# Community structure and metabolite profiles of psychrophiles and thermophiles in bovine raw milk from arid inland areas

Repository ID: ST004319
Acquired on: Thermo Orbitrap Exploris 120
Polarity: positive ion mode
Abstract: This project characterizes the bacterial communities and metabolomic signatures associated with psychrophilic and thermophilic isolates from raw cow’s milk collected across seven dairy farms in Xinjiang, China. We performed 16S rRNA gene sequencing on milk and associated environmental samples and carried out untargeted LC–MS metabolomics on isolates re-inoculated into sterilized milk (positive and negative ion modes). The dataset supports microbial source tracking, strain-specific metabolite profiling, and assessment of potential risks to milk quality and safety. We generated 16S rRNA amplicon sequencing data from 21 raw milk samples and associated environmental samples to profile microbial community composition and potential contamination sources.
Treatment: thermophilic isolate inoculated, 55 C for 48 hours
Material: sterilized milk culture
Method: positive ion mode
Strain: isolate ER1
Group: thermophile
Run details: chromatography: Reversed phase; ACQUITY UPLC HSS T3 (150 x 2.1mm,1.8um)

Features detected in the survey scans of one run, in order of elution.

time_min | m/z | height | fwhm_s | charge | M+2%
6.48 | 193.1586 | 1.2e5 | 4 | - | -
6.48 | 865.5903 | 2.7e5 | 2 | 1 | -
6.49 | 486.4518 | 3.1e5 | 2 | - | -
6.49 | 309.2060 | 2.0e5 | 2 | - | -
6.49 | 368.2587 | 1.8e5 | 2 | - | -
6.49 | 392.8426 | 1.2e5 | 1 | - | -
6.49 | 717.4441 | 1.1e5 | 3 | - | -
6.49 | 351.1780 | 2.9e5 | 2 | - | -
6.49 | 408.4200 | 2.2e5 | 3 | - | -
6.49 | 455.1594 | 1.7e5 | 2 | - | -
6.49 | 339.2319 | 4.1e5 | 2 | - | -
6.49 | 109.5215 | 3.6e5 | 7 | - | -
6.49 | 442.4256 | 2.9e5 | 3 | 1 | -
6.49 | 478.2352 | 2.2e5 | 3 | - | -
6.49 | 433.1774 | 1.7e5 | 2 | - | -
6.49 | 342.3367 | 1.5e5 | 7 | - | -
6.49 | 385.3329 | 1.4e5 | 5 | - | -
6.49 | 199.1806 | 1.2e5 | 15 | - | -
6.50 | 665.5206 | 2.6e5 | 6 | - | -
6.50 | 595.1574 | 2.0e5 | 12 | - | -
6.50 | 326.2117 | 1.7e5 | 2 | - | -
6.50 | 487.2976 | 1.4e5 | 4 | - | -
6.50 | 398.3861 | 1.4e5 | 13 | - | -
6.50 | 438.2664 | 1.3e5 | 2 | - | -
6.50 | 167.0701 | 8.6e4 | 2 | - | -
6.50 | 356.2222 | 1.8e5 | 4 | - | -
6.50 | 412.4149 | 1.5e5 | 3 | - | -
6.50 | 790.6277 | 1.3e5 | 27 | - | -
6.50 | 122.0964 | 1.2e5 | 19 | - | -
6.50 | 394.3290 | 9.6e4 | 2 | - | -
6.50 | 230.2479 | 9.3e4 | 3 | - | -
6.51 | 311.1643 | 4.3e5 | 3 | - | -
6.51 | 410.3177 | 2.2e5 | 8 | - | -
6.51 | 521.1372 | 1.9e5 | 3 | - | -
6.51 | 422.3994 | 1.9e5 | 2 | - | -
6.51 | 231.1503 | 1.6e5 | 2 | - | -
6.51 | 565.6475 | 1.2e5 | 2 | - | -
6.51 | 687.5014 | 2.3e5 | 5 | - | -
6.51 | 372.3473 | 1.9e5 | 3 | - | -
6.52 | 573.4884 | 1.7e5 | 4 | - | -
6.52 | 785.5882 | 1.5e5 | 5 | - | -
6.52 | 327.3816 | 2.4e5 | 3 | - | -
6.52 | 894.7234 | 1.8e5 | 10 | - | -
6.52 | 469.4229 | 1.7e5 | 2 | - | -
6.52 | 125.0709 | 1.5e5 | 14 | - | -
6.52 | 224.9889 | 1.3e5 | 1 | - | -
6.52 | 277.2165 | 1.3e5 | 3 | - | -
6.52 | 603.5336 | 1.2e5 | 2 | - | -
6.52 | 682.5481 | 1.2e5 | 4 | - | -
6.53 | 295.2266 | 2.7e5 | 2 | - | -
6.53 | 539.1644 | 2.1e5 | 12 | - | -
6.53 | 460.4179 | 2.1e5 | 3 | - | -
6.53 | 219.1744 | 2.0e5 | 3 | - | -
6.53 | 683.6395 | 1.7e5 | 14 | - | -
6.53 | 399.8500 | 1.6e5 | 2 | - | -
6.53 | 537.5352 | 1.5e5 | 6 | - | -
6.53 | 810.5996 | 1.3e5 | 5 | - | -
6.53 | 656.6180 | 1.3e5 | 2 | - | -
6.53 | 721.4763 | 1.2e5 | 2 | - | -
6.53 | 759.5721 | 5.3e5 | 27 | - | -
6.53 | 101.0622 | 2.4e5 | 2 | - | -
6.53 | 102.1277 | 2.0e5 | 2 | - | -
6.53 | 386.3993 | 1.5e5 | 3 | - | -
6.53 | 726.4616 | 1.5e5 | 14 | - | -
6.53 | 355.0699 | 1.4e5 | 11 | - | -
6.53 | 359.2411 | 1.4e5 | 3 | - | -
6.53 | 866.6666 | 1.1e5 | 4 | - | -
6.53 | 255.2319 | 1.0e5 | 3 | - | -
6.53 | 250.1791 | 9.2e4 | 2 | - | -
6.54 | 888.4802 | 4.7e5 | 4 | - | -
6.54 | 888.6857 | 5.1e5 | 10 | - | -
6.54 | 687.4418 | 2.6e5 | 10 | - | -
6.54 | 395.3677 | 1.9e5 | 5 | - | -
6.54 | 872.7186 | 1.9e5 | 2 | - | -
6.54 | 520.4211 | 1.8e5 | 4 | - | -
6.54 | 816.6488 | 1.5e5 | 22 | - | -
6.55 | 887.3886 | 2.4e5 | 3 | - | -
6.55 | 873.6375 | 2.1e5 | 7 | - | -
6.55 | 399.3481 | 2.0e5 | 8 | - | -
6.55 | 850.4225 | 1.7e5 | 5 | - | -
6.55 | 685.4035 | 1.5e5 | 3 | - | -
6.55 | 354.4095 | 1.9e5 | 3 | - | -
6.55 | 915.5626 | 1.7e5 | 2 | - | -
6.56 | 172.9562 | 1.9e5 | 8 | - | -
6.56 | 325.2167 | 1.7e5 | 4 | - | -
6.56 | 545.1497 | 1.7e5 | 2 | - | -
6.56 | 123.0916 | 1.1e5 | 6 | - | -
6.56 | 592.4940 | 1.1e5 | 1 | - | -
6.57 | 221.1537 | 2.2e5 | 2 | - | -
6.57 | 512.4152 | 1.7e5 | 4 | - | -
6.57 | 552.5067 | 1.7e5 | 5 | - | -
6.57 | 890.6604 | 1.4e5 | 3 | - | -
6.57 | 790.6299 | 1.2e5 | 2 | - | -
6.57 | 398.8423 | 1.2e5 | 3 | - | -
6.57 | 266.2477 | 3.6e5 | 2 | - | -
6.57 | 391.2844 | 3.4e5 | 2 | - | -
6.57 | 878.4021 | 3.4e5 | 2 | - | -
6.57 | 101.0625 | 2.9e5 | 3 | - | -
6.57 | 410.3993 | 2.4e5 | 2 | - | -
6.57 | 698.4807 | 1.7e5 | 7 | - | -
